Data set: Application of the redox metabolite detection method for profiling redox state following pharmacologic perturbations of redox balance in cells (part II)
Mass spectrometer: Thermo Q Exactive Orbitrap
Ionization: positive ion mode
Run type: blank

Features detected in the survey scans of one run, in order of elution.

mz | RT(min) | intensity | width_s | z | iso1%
101.107 | 5.74 | 3.3e4 | 11 | - | -
227.200 | 5.74 | 3.2e4 | 17 | - | -
736.540 | 5.74 | 3.1e4 | 11 | - | -
125.038 | 5.74 | 3.0e4 | 9 | - | -
174.992 | 5.74 | 2.9e4 | 26 | - | -
198.149 | 5.74 | 2.8e4 | 9 | - | -
233.174 | 5.74 | 2.7e4 | 9 | - | -
127.075 | 5.78 | 3.3e4 | 17 | - | -
685.200 | 5.78 | 3.1e4 | 13 | - | -
100.039 | 5.78 | 3.0e4 | 13 | - | -
442.003 | 5.78 | 2.9e4 | 9 | - | -
139.075 | 5.78 | 2.8e4 | 13 | - | -
126.091 | 5.78 | 2.6e4 | 13 | - | -
132.065 | 5.78 | 2.6e4 | 9 | - | -
252.122 | 5.81 | 4.3e4 | 31 | - | -
262.143 | 5.81 | 4.0e4 | 13 | - | -
223.063 | 5.81 | 2.9e4 | 24 | - | -
123.080 | 5.81 | 2.8e4 | 22 | - | -
206.067 | 5.81 | 2.7e4 | 15 | - | -
371.315 | 5.81 | 2.6e4 | 13 | - | -
308.205 | 5.81 | 2.0e4 | 9 | - | -
287.221 | 5.85 | 4.1e4 | 94 | - | -
272.258 | 5.85 | 4.0e4 | 55 | - | -
663.451 | 5.85 | 3.8e4 | 24 | - | -
297.242 | 5.85 | 3.6e4 | 59 | - | -
340.283 | 5.85 | 3.6e4 | 13 | - | -
224.164 | 5.85 | 2.9e4 | 15 | - | -
126.066 | 5.85 | 2.9e4 | 9 | - | -
149.060 | 5.89 | 4.2e4 | 87 | - | -
213.159 | 5.89 | 4.2e4 | 17 | - | -
458.347 | 5.89 | 3.5e4 | 11 | - | -
202.963 | 5.89 | 3.3e4 | 39 | - | -
135.080 | 5.89 | 3.1e4 | 24 | - | -
424.362 | 5.89 | 2.9e4 | 11 | - | -
201.159 | 5.92 | 3.2e4 | 13 | - | -
515.411 | 5.92 | 2.9e4 | 11 | - | -
169.086 | 5.92 | 2.6e4 | 11 | - | -
322.294 | 5.96 | 3.9e4 | 20 | - | -
215.157 | 5.96 | 3.9e4 | 31 | - | -
278.202 | 5.96 | 3.9e4 | 13 | - | -
196.126 | 5.96 | 3.9e4 | 15 | - | -
73.065 | 5.96 | 3.7e4 | 31 | - | -
140.082 | 5.96 | 3.6e4 | 57 | - | -
177.091 | 5.96 | 3.6e4 | 9 | - | -
183.101 | 5.96 | 3.4e4 | 22 | - | -
332.279 | 5.96 | 3.4e4 | 9 | - | -
188.948 | 5.96 | 3.2e4 | 11 | - | -
143.039 | 5.96 | 3.2e4 | 13 | - | -
213.123 | 5.96 | 3.1e4 | 31 | - | -
388.253 | 5.96 | 3.0e4 | 22 | - | -
306.180 | 5.96 | 2.2e4 | 9 | - | -
290.268 | 6.00 | 4.2e4 | 22 | - | -
758.218 | 6.00 | 2.7e4 | 15 | - | -
157.097 | 6.03 | 3.9e4 | 68 | - | -
332.185 | 6.07 | 3.7e4 | 22 | - | -
130.086 | 6.07 | 3.4e4 | 13 | - | -
211.180 | 6.07 | 3.2e4 | 13 | - | -
274.056 | 6.10 | 4.2e4 | 33 | - | -
577.412 | 6.10 | 3.5e4 | 13 | - | -
210.028 | 6.10 | 3.2e4 | 11 | - | -
332.279 | 6.10 | 3.2e4 | 22 | - | -
191.111 | 6.10 | 2.9e4 | 18 | - | -
138.091 | 6.10 | 2.4e4 | 9 | - | -
342.299 | 6.14 | 4.1e4 | 68 | - | -
736.541 | 6.14 | 3.9e4 | 20 | - | -
117.138 | 6.14 | 3.8e4 | 9 | - | -
400.305 | 6.14 | 3.4e4 | 9 | - | -
344.315 | 6.14 | 3.4e4 | 37 | - | -
242.284 | 6.14 | 3.3e4 | 26 | - | -
192.113 | 6.14 | 3.2e4 | 37 | - | -
256.263 | 6.14 | 3.2e4 | 20 | - | -
198.185 | 6.14 | 3.0e4 | 9 | - | -
168.123 | 6.14 | 3.0e4 | 46 | - | -
146.159 | 6.14 | 2.9e4 | 9 | - | -
621.437 | 6.14 | 2.9e4 | 9 | - | -
340.284 | 6.14 | 2.8e4 | 11 | - | -
446.346 | 6.14 | 2.6e4 | 9 | - | -
432.237 | 6.18 | 4.1e4 | 61 | - | -
229.199 | 6.18 | 4.0e4 | 31 | - | -
89.107 | 6.18 | 4.0e4 | 26 | - | -
561.472 | 6.18 | 3.8e4 | 26 | - | -
102.091 | 6.18 | 3.8e4 | 37 | - | -
100.039 | 6.18 | 3.2e4 | 18 | - | -
183.138 | 6.18 | 3.0e4 | 9 | - | -
341.269 | 6.18 | 2.9e4 | 11 | - | -
164.930 | 6.18 | 2.8e4 | 11 | - | -
262.165 | 6.18 | 2.7e4 | 20 | - | -
376.059 | 6.18 | 2.6e4 | 9 | - | -
206.066 | 6.21 | 3.2e4 | 11 | - | -
198.149 | 6.21 | 3.0e4 | 15 | - | -
685.200 | 6.21 | 3.0e4 | 11 | - | -
502.373 | 6.21 | 2.8e4 | 13 | - | -
128.070 | 6.25 | 4.2e4 | 28 | - | -
354.284 | 6.25 | 3.5e4 | 55 | - | -
151.086 | 6.25 | 3.3e4 | 24 | - | -
758.218 | 6.25 | 3.2e4 | 9 | - | -
227.183 | 6.25 | 3.1e4 | 44 | - | -
125.084 | 6.25 | 2.8e4 | 20 | - | -
322.294 | 6.25 | 2.7e4 | 13 | - | -
214.253 | 6.25 | 2.7e4 | 11 | - | -
101.060 | 6.29 | 3.8e4 | 20 | - | -
272.258 | 6.29 | 3.8e4 | 33 | - | -
492.453 | 6.29 | 2.9e4 | 11 | - | -
166.097 | 6.29 | 2.7e4 | 20 | - | -
213.185 | 6.32 | 3.7e4 | 13 | - | -
250.891 | 6.32 | 3.2e4 | 20 | - | -
143.039 | 6.32 | 3.1e4 | 24 | - | -
278.202 | 6.32 | 2.8e4 | 13 | - | -
478.388 | 6.32 | 2.8e4 | 9 | - | -
287.221 | 6.36 | 4.0e4 | 79 | - | -
170.117 | 6.36 | 4.0e4 | 129 | - | -
127.086 | 6.36 | 3.5e4 | 77 | - | -
113.060 | 6.36 | 3.1e4 | 33 | - | -
87.092 | 6.36 | 2.4e4 | 11 | - | -
128.107 | 6.40 | 4.2e4 | 68 | - | -
289.273 | 6.40 | 3.8e4 | 11 | - | -
168.977 | 6.40 | 3.5e4 | 15 | - | -
74.094 | 6.40 | 3.1e4 | 9 | - | -
210.997 | 6.40 | 2.6e4 | 13 | - | -
177.091 | 6.43 | 4.0e4 | 37 | - | -
202.963 | 6.43 | 3.0e4 | 11 | - | -
416.372 | 6.43 | 3.0e4 | 20 | - | -
183.101 | 6.43 | 3.0e4 | 18 | - | -
233.174 | 6.43 | 2.6e4 | 9 | - | -
290.268 | 6.47 | 3.5e4 | 13 | - | -
107.070 | 6.47 | 3.3e4 | 11 | - | -
546.399 | 6.47 | 3.3e4 | 13 | - | -
183.149 | 6.47 | 2.7e4 | 13 | - | -
135.080 | 6.47 | 2.5e4 | 11 | - | -
410.185 | 6.51 | 3.7e4 | 11 | - | -
279.231 | 6.51 | 3.5e4 | 13 | - | -
170.117 | 6.51 | 3.4e4 | 17 | - | -
191.128 | 6.51 | 3.3e4 | 20 | - | -
186.149 | 6.51 | 2.9e4 | 9 | - | -
215.157 | 6.51 | 2.7e4 | 13 | - | -
290.034 | 6.51 | 2.7e4 | 24 | - | -
106.086 | 6.51 | 2.6e4 | 13 | - | -
372.101 | 6.51 | 2.6e4 | 9 | - | -
322.294 | 6.54 | 4.0e4 | 20 | - | -
101.060 | 6.54 | 3.9e4 | 37 | - | -
206.066 | 6.54 | 3.4e4 | 9 | - | -
280.162 | 6.54 | 3.4e4 | 13 | - | -
368.424 | 6.54 | 3.3e4 | 22 | - | -
306.300 | 6.54 | 3.3e4 | 13 | - | -
214.253 | 6.54 | 2.9e4 | 11 | - | -
336.104 | 6.54 | 2.8e4 | 13 | - | -
614.482 | 6.54 | 2.6e4 | 9 | - | -
109.101 | 6.54 | 2.5e4 | 11 | - | -
209.165 | 6.54 | 2.5e4 | 11 | - | -
209.190 | 6.54 | 2.3e4 | 9 | - | -
185.117 | 6.58 | 3.4e4 | 11 | - | -
126.102 | 6.58 | 3.0e4 | 9 | - | -
166.097 | 6.62 | 3.2e4 | 11 | - | -
280.104 | 6.62 | 2.6e4 | 9 | - | -
356.006 | 6.62 | 2.6e4 | 9 | - | -
181.122 | 6.65 | 4.2e4 | 31 | - | -
158.081 | 6.65 | 3.7e4 | 37 | - | -
125.084 | 6.65 | 3.5e4 | 15 | - | -
262.143 | 6.65 | 3.5e4 | 66 | - | -
125.107 | 6.65 | 2.9e4 | 9 | - | -
139.075 | 6.65 | 2.9e4 | 9 | - | -
197.153 | 6.69 | 3.7e4 | 28 | - | -
358.879 | 6.69 | 3.5e4 | 31 | - | -
280.162 | 6.69 | 3.4e4 | 9 | - | -
612.180 | 6.69 | 3.4e4 | 15 | - | -
157.097 | 6.69 | 3.3e4 | 13 | - | -
191.111 | 6.69 | 3.0e4 | 11 | - | -
122.071 | 6.69 | 2.6e4 | 9 | - | -
252.122 | 6.72 | 3.8e4 | 26 | - | -
229.199 | 6.72 | 3.6e4 | 11 | - | -
151.086 | 6.72 | 3.1e4 | 13 | - | -
146.159 | 6.76 | 3.9e4 | 46 | - | -
136.950 | 6.76 | 3.8e4 | 13 | - | -
207.174 | 6.76 | 3.7e4 | 37 | - | -
289.273 | 6.76 | 3.7e4 | 46 | - | -
236.072 | 6.76 | 3.4e4 | 39 | - | -
446.347 | 6.76 | 3.1e4 | 9 | - | -
213.123 | 6.76 | 3.0e4 | 17 | - | -
223.063 | 6.76 | 2.6e4 | 11 | - | -
121.966 | 6.76 | 2.6e4 | 9 | - | -
340.284 | 6.76 | 2.5e4 | 13 | - | -
570.456 | 6.80 | 4.0e4 | 33 | - | -
304.175 | 6.80 | 4.0e4 | 28 | - | -
124.041 | 6.80 | 3.9e4 | 15 | - | -
195.087 | 6.80 | 2.9e4 | 9 | - | -
201.159 | 6.80 | 2.9e4 | 13 | - | -
168.977 | 6.80 | 2.9e4 | 15 | - | -
158.117 | 6.80 | 2.7e4 | 24 | - | -
202.963 | 6.80 | 2.6e4 | 15 | - | -
177.148 | 6.83 | 4.1e4 | 96 | - | -
476.394 | 6.83 | 4.0e4 | 31 | - | -
168.123 | 6.83 | 3.5e4 | 11 | - | -
100.039 | 6.83 | 3.3e4 | 22 | - | -
262.179 | 6.83 | 3.1e4 | 9 | - | -
376.059 | 6.83 | 3.0e4 | 11 | - | -
178.035 | 6.83 | 2.7e4 | 59 | - | -
612.181 | 6.87 | 3.8e4 | 28 | - | -
286.212 | 6.87 | 3.7e4 | 53 | - | -
429.320 | 6.87 | 2.8e4 | 11 | - | -
194.154 | 6.87 | 2.7e4 | 11 | - | -
